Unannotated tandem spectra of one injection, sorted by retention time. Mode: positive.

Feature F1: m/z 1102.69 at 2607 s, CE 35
665.33 999
666.31 692
1084.57 362
647.36 324
1083.66 249
486.35 242
648.37 234
485.33 230
1044.58 185
892.47 154
1043.45 130
607.36 117
339.24 96
971.56 88
608.41 81
487.33 66
891.57 65
504.33 62

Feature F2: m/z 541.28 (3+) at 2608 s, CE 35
737.00 999
736.40 344
491.68 151
509.93 127
525.96 64
498.08 50
680.32 45
582.98 24
525.22 21
453.64 21
626.51 20

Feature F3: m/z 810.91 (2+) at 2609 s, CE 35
736.38 999
737.02 743
679.86 540
680.50 425
1164.54 301
666.06 236
722.60 193
788.64 181
793.26 171
787.88 139
1165.55 136
1221.55 107
1065.44 104
727.71 103
1222.68 93
801.72 78
994.43 78
1066.53 63

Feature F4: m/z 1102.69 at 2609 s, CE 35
666.33 999
665.30 696
1084.67 397
647.33 279
648.34 243
1044.48 237
485.29 181
486.35 172
892.38 94
971.46 71
1074.63 68
1083.88 68
608.42 67
893.35 62
372.37 59
607.34 55
1043.36 55
487.39 51

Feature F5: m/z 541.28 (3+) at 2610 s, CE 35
736.87 999
491.59 103
509.94 85
525.81 75
680.38 46
498.07 40
582.93 21

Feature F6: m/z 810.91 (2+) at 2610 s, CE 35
736.61 999
680.13 448
1164.45 138
722.66 120
666.02 107
788.57 104
1165.62 102
787.84 96
737.41 88
1065.49 81
728.23 63
793.24 62
1221.60 58
680.97 57
1222.67 55
1066.49 48
994.42 31
308.13 31

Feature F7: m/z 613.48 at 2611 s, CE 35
595.49 999
521.42 477
539.53 299
503.48 201
335.33 95
577.60 93
529.51 91
337.30 87
489.49 87
543.48 71
557.49 69
383.38 69
341.33 64
475.35 61
501.61 49
261.24 49
517.37 47
311.45 44

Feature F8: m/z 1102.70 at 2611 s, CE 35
666.38 999
665.29 958
1084.67 586
647.24 333
485.27 282
648.36 277
486.36 230
1044.50 164
892.45 128
339.26 116
1083.71 114
891.39 110
989.48 103
608.43 96
607.35 94
487.33 77
1043.45 76
504.30 73

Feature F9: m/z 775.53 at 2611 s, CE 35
613.53 999
645.58 571
701.83 565
757.40 511
703.57 223
353.29 151
595.42 137
752.34 135
739.11 120
315.62 115
747.63 111
611.57 104
363.31 104
739.72 97
721.52 89
584.15 87
461.47 71
649.33 64

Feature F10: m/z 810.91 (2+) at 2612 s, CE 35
736.32 999
736.98 937
680.12 887
788.23 449
1164.48 246
722.65 241
666.15 196
1065.49 165
1165.61 160
1221.55 123
793.70 122
728.16 94
801.75 80
792.80 79
681.01 73
994.52 69
727.47 68
1222.54 66

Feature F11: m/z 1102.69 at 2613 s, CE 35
666.37 999
665.27 978
1084.71 512
647.34 340
648.37 288
1044.37 232
485.31 218
486.29 196
1083.75 127
892.41 110
608.44 108
893.48 107
1043.51 96
607.33 90
971.53 82
487.24 80
339.20 64
504.29 63

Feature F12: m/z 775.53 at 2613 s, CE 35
613.51 999
757.27 275
645.33 156
721.59 155
701.97 146
739.09 97
387.15 83
744.49 77
299.19 74
611.57 72
671.01 71
758.60 69
614.14 67
595.91 57
659.11 53
339.25 53
753.37 46
598.37 44

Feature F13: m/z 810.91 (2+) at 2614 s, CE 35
736.60 999
680.10 639
788.12 202
1164.56 185
666.14 167
722.63 143
793.17 99
737.52 98
1221.54 89
1165.60 86
1065.48 84
1222.55 49
994.44 48
727.73 46
680.99 41
793.97 40
1066.55 39
801.62 36

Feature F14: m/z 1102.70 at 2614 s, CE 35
665.34 999
666.40 754
1084.61 465
647.30 303
648.31 258
485.35 213
1044.49 213
486.42 198
1083.62 156
892.38 117
893.46 100
608.33 92
339.21 89
1043.34 85
607.27 79
891.49 69
487.30 62
504.19 60

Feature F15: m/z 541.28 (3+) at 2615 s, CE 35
736.81 999
491.56 104
509.97 78
526.07 51
525.43 40
680.39 40
497.87 28
482.15 25
529.63 24

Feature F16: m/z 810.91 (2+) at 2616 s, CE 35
736.62 999
680.04 501
788.17 188
1164.53 150
666.13 147
737.43 131
722.39 87
723.07 85
793.60 76
1165.58 75
1221.58 70
1065.47 62
801.79 56
680.96 49
1222.62 46
1066.47 45
994.48 40
308.15 30

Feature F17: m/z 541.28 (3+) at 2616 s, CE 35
736.86 999
491.60 131
509.90 96
680.40 61
525.97 51
498.01 46

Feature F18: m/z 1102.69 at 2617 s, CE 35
665.30 999
666.38 323
647.35 264
1083.69 242
1084.60 195
485.29 192
486.29 173
1043.45 165
648.37 128
607.32 98
1044.54 93
892.36 81
891.34 72
339.15 56
504.20 54
893.39 40
971.46 39
391.33 39

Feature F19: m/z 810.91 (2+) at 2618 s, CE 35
736.33 999
680.17 920
737.15 845
788.40 429
1164.57 342
666.06 312
722.61 233
1165.54 175
1065.53 143
1221.53 111
793.29 100
801.71 86
727.86 70
1222.65 68
1066.44 66
994.51 61
723.54 58
308.18 49

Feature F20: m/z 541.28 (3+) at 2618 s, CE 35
736.75 999
491.53 112
737.45 90
509.86 66
526.15 38
680.41 36
525.52 29
498.02 25

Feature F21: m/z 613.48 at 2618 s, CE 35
595.47 999
521.47 493
539.49 297
503.57 266
489.38 113
557.51 92
335.42 86
337.38 71
517.43 67
543.39 63
515.52 59
355.36 57
577.46 55
475.45 53
461.49 52
333.34 48
259.26 47
529.42 47

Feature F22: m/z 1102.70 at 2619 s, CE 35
665.31 999
666.34 910
1084.70 457
647.30 374
648.26 306
486.30 278
485.31 223
1044.38 178
1083.56 129
892.42 110
607.38 103
893.51 92
339.14 92
1043.46 91
971.47 87
891.57 84
608.43 71
504.20 64

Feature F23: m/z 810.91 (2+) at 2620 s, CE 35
736.57 999
679.87 326
680.56 248
788.06 211
1164.57 166
666.11 125
737.41 125
1165.55 121
722.37 92
793.49 90
1221.52 87
723.05 68
1065.46 66
1222.54 58
727.83 53
994.35 41
1066.54 40
792.79 36

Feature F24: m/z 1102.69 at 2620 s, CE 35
665.31 999
666.32 372
1084.66 244
647.30 231
1083.59 215
485.32 209
1043.39 136
486.28 131
648.34 127
892.36 118
1044.45 98
607.33 84
339.13 72
970.46 60
891.34 55
971.49 54
504.19 53
893.34 44

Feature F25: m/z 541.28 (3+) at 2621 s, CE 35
736.75 999
491.57 145
737.43 87
680.33 76
509.81 66
525.49 46
526.13 46
583.18 28
498.04 27
626.35 23

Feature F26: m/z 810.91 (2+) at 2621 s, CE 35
736.35 999
680.10 822
737.01 779
1164.53 257
722.68 207
787.93 186
788.64 182
1165.52 151
665.82 129
1065.49 120
793.23 111
1221.56 105
666.46 93
801.83 79
1066.47 79
1222.58 78
680.96 69
727.31 45

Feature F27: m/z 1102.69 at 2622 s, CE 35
666.40 999
665.33 837
1084.71 332
1044.41 274
647.31 268
648.41 256
485.41 215
486.29 165
1083.92 126
607.36 114
892.26 107
893.37 102
608.38 97
989.36 78
339.43 77
835.39 66
971.47 64
746.29 61

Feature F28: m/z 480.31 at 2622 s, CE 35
462.19 999
339.27 651
419.28 56
341.26 44

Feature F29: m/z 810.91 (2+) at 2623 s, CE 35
736.61 999
680.12 523
1164.51 171
722.64 161
666.21 115
737.49 100
1165.51 73
788.74 72
1065.50 65
793.56 63
787.97 62
1221.53 56
727.65 45
792.86 43
1222.64 39
308.22 35
1066.49 33
801.65 31

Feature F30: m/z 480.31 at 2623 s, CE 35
462.21 999
339.35 689
419.13 55
341.36 40
308.46 20

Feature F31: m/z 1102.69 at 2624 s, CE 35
665.27 999
666.35 731
1084.55 410
647.31 367
1044.44 258
485.29 236
648.42 227
1083.49 194
486.29 144
892.38 114
1043.47 112
339.31 105
504.30 75
607.37 63
487.37 59
598.36 57
608.33 51
372.40 50

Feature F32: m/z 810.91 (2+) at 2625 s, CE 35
736.63 999
680.10 542
788.16 168
1164.55 145
722.67 121
793.24 101
737.43 99
1165.59 80
666.48 70
1221.61 70
665.82 65
1065.45 64
801.73 61
994.54 45
1066.42 40
538.45 31
1222.59 31
308.16 31

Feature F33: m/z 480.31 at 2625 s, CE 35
462.25 999
339.34 648
419.12 67
341.28 23
308.47 21

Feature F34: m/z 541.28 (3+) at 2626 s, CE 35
737.02 999
736.41 524
491.48 158
509.79 132
525.81 70
680.23 69
498.01 60
582.91 27
626.36 25
456.26 23

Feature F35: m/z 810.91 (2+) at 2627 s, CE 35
736.31 999
680.12 929
737.02 819
1164.55 305
722.71 246
666.11 237
1221.64 166
787.84 144
788.45 141
1065.45 138
793.16 133
1165.51 126
681.02 106
727.90 92
1066.64 90
994.47 89
801.70 79
794.00 72

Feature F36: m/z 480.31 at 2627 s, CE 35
462.24 999
339.43 701
419.12 76
341.23 39
308.41 20

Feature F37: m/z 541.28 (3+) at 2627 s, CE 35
736.87 999
491.59 106
509.91 104
525.92 59
680.26 41

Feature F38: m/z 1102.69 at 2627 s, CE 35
666.28 999
665.31 845
1084.75 392
648.27 286
1044.47 261
647.26 250
486.30 217
1084.05 154
485.34 147
607.39 118
892.46 99
608.34 85
487.36 80
504.21 61
989.48 57
971.45 54
893.43 51
746.47 47

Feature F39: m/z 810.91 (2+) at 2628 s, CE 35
736.40 999
680.07 803
737.01 753
1164.53 282
788.16 267
722.58 167
1065.38 136
1165.54 132
665.82 130
680.96 117
793.60 105
727.83 99
1221.63 82
666.51 72
788.95 67
1222.64 64
792.87 59
1066.43 53

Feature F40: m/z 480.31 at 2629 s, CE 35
462.13 999
339.35 654
419.20 67
341.32 22

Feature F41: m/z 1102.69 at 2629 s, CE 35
665.26 999
666.26 739
1084.52 480
647.34 307
648.30 267
485.35 246
486.38 213
1044.46 191
892.51 153
1083.50 136
339.31 123
607.33 101
608.38 92
971.56 82
989.52 73
893.51 69
598.46 63
1043.57 61

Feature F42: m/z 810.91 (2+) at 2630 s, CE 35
736.57 999
680.13 481
788.12 167
1164.61 146
666.13 115
737.44 100
793.41 99
722.73 93
1165.64 78
1065.45 72
1221.58 55
680.92 45
728.15 42
801.62 40
1222.57 33
1166.52 28
1066.37 27
788.97 26

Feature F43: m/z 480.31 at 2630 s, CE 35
462.17 999
339.31 671
419.28 52
308.43 23

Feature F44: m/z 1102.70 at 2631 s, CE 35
666.32 999
665.34 869
1084.61 453
647.21 280
648.28 279
1044.50 239
485.27 221
486.31 210
892.42 139
1083.93 131
971.54 87
487.34 84
339.24 83
608.40 75
893.39 75
536.32 74
607.30 70
1074.33 69

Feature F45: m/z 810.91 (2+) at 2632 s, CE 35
736.34 999
737.05 840
680.09 815
788.14 353
722.62 261
1164.54 253
666.04 211
1165.46 189
1065.46 137
793.20 134
680.97 112
1221.56 111
727.73 105
1222.67 95
994.34 71
1066.59 68
788.98 67
794.10 64

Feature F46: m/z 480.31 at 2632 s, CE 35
462.15 999
339.33 677
419.11 58
341.34 32
308.52 21

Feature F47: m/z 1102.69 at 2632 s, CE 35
665.30 999
666.33 572
1084.66 303
647.27 300
485.38 238
648.34 191
1044.42 165
1083.59 165
486.32 155
892.43 138
1043.33 88
607.26 80
339.21 74
971.60 63
891.40 61
893.53 54
504.35 47
988.44 43

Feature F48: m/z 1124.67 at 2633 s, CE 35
1066.63 999
1065.61 777
1106.70 266
1105.66 192
995.73 71
994.61 61
1038.60 37
1096.68 36
1095.60 36
1037.63 30

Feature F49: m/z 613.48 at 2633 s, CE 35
595.49 999
521.44 566
539.42 341
503.45 238
489.52 137
335.32 109
543.50 101
337.32 92
557.46 87
515.42 76
577.62 73
333.28 72
529.40 67
491.45 61
517.49 60
401.36 58
355.35 56
411.31 54

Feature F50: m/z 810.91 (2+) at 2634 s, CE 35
736.34 999
680.09 817
737.03 779
1164.49 275
788.07 272
722.66 218
1165.52 139
665.83 130
1065.49 116
801.76 113
1221.61 112
793.28 111
727.76 86
666.45 81
1066.49 65
680.99 60
994.45 57
1222.62 56

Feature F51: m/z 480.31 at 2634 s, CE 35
462.16 999
339.32 698
419.19 70
341.33 45

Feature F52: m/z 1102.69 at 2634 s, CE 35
665.32 999
666.34 749
1084.62 311
647.36 287
485.29 221
648.36 192
486.35 180
1044.32 150
892.47 128
1083.64 115
1043.47 95
607.25 89
891.52 85
339.29 76
608.31 69
971.40 62
504.19 50
970.68 48

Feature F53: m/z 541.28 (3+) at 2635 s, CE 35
736.87 999
491.55 158
509.79 110
498.02 46
525.88 44
680.40 36
583.02 21

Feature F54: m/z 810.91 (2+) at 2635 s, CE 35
736.98 999
736.31 914
680.09 810
788.12 343
1164.55 250
666.04 181
722.64 174
1165.57 129
680.88 122
1065.47 116
1221.55 114
793.12 95
801.71 93
308.25 76
1222.62 76
994.45 61
794.14 61
1066.56 60

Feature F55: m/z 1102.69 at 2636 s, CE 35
665.26 999
666.26 908
1084.54 488
648.41 251
1044.51 251
485.35 204
486.28 199
647.33 189
892.42 123
1083.61 104
607.20 98
893.48 95
608.32 81
339.22 79
1043.68 69
971.51 69
487.23 63
891.42 50

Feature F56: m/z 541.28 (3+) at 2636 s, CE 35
736.81 999
491.52 121
509.86 100
737.45 70
525.76 69
680.17 44
498.05 37
582.79 21

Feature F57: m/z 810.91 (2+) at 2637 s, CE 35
736.59 999
680.06 461
788.13 225
1164.58 148
722.73 115
666.04 108
1165.48 98
793.33 89
737.52 89
1065.51 84
1221.59 82
793.99 66
728.02 56
680.90 53
994.43 44
801.67 41
1066.50 35
1222.60 32

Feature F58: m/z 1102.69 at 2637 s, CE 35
665.29 999
666.35 838
1084.65 400
648.27 319
647.30 291
485.35 273
486.34 191
1044.50 160
1083.61 156
608.41 111
339.18 106
892.34 103
607.36 86
893.55 84
971.47 83
1043.39 81
504.18 56
632.30 53

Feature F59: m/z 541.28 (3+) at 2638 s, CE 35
736.79 999
491.55 96
509.83 93
680.34 62
737.50 62
525.95 40
497.73 27
583.06 24
498.36 21

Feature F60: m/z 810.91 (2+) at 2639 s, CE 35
736.60 999
680.09 496
788.15 207
1164.56 135
722.65 129
737.53 125
665.91 99
1165.56 87
1065.56 75
793.20 72
1221.54 46
666.75 45
728.20 43
681.14 40
1222.61 38
793.92 36
994.42 34
801.54 33

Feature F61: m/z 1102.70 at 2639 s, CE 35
665.26 999
666.34 777
1084.58 328
647.24 263
486.28 236
648.27 219
485.31 206
1044.53 172
1083.66 168
892.52 125
1043.65 85
608.35 75
893.33 64
607.33 64
971.44 57
339.20 56
357.19 55
860.43 45

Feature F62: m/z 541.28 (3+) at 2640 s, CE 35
736.79 999
491.58 158
737.43 152
509.98 112
525.87 53
680.27 52
498.40 35
583.31 30
482.27 28
626.29 23

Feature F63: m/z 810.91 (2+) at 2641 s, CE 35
736.31 999
680.11 875
737.14 814
788.16 320
666.14 249
1164.60 199
722.63 169
1165.61 167
793.75 165
1065.48 151
1221.60 112
727.99 98
680.94 87
788.92 75
1222.63 72
994.49 68
792.93 67
1066.41 54

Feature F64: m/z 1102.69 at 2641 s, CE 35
665.29 999
666.38 952
1084.65 435
647.34 282
648.41 276
1044.50 212
485.31 187
486.33 173
1083.56 131
892.46 99
607.27 75
893.42 71
608.37 70
891.54 61
1043.53 59
504.41 55
989.48 52
873.94 51

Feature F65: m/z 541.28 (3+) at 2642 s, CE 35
736.87 999
491.53 102
509.89 69
680.26 54
498.07 47
525.91 42
482.29 25

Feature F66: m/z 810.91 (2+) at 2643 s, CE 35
736.30 999
680.07 859
737.06 743
1164.55 292
666.20 269
787.99 233
722.64 169
793.25 134
1165.66 128
680.87 113
1065.44 113
1221.53 112
788.79 88
723.45 77
794.12 68
728.05 63
1066.55 60
1222.55 56

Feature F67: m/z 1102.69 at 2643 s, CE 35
665.29 999
666.30 949
1084.60 525
648.35 333
1044.50 286
485.41 241
486.36 233
647.34 227
971.58 99
608.37 90
607.27 88
1083.56 84
891.70 83
893.50 79
339.27 79
1043.41 71
746.40 63
514.25 63

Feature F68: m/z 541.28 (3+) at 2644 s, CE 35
736.77 999
491.65 119
509.89 100
737.47 74
525.71 59
680.22 41
498.15 30
482.30 24

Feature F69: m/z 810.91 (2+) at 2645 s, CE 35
736.62 999
680.08 444
788.21 185
1164.54 182
722.69 135
666.12 127
1165.60 90
1221.51 77
737.53 69
793.31 55
1065.52 51
801.87 50
680.98 48
728.08 41
1066.49 35
1222.63 33
994.47 33
794.15 26

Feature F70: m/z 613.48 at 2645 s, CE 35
595.49 999
521.46 449
539.52 286
503.52 233
337.41 124
335.27 115
577.55 113
489.44 107
529.34 90
333.27 90
543.46 86
557.48 73
475.43 67
485.39 67
341.33 61
299.37 55
241.33 51
351.35 51

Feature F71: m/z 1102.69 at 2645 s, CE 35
666.35 999
665.30 745
1084.65 474
1044.37 368
648.28 280
647.25 256
486.34 197
485.30 197
608.31 111
892.46 97
607.35 83
893.50 73
339.27 73
487.23 58
746.37 56
989.44 55
971.50 53
860.49 40

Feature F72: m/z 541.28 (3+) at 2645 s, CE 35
736.86 999
491.59 119
509.96 68
525.92 67
680.26 50
498.03 44

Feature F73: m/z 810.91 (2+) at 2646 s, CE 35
736.33 999
736.97 848
679.86 554
680.49 452
1164.53 295
666.14 234
722.62 214
787.91 209
788.72 173
1165.51 155
1065.50 144
1221.62 134
793.16 107
801.71 93
728.12 81
1066.50 73
994.43 70
794.07 64

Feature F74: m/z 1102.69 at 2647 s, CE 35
665.29 999
666.25 753
1084.57 349
648.25 250
647.32 244
485.37 210
486.31 210
1083.54 168
1044.51 156
892.34 111
607.33 98
1043.37 95
893.41 85
608.47 79
971.52 61
339.19 59
989.58 56
487.38 50

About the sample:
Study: Comparison of leaf metabolites among spinach varieties 2
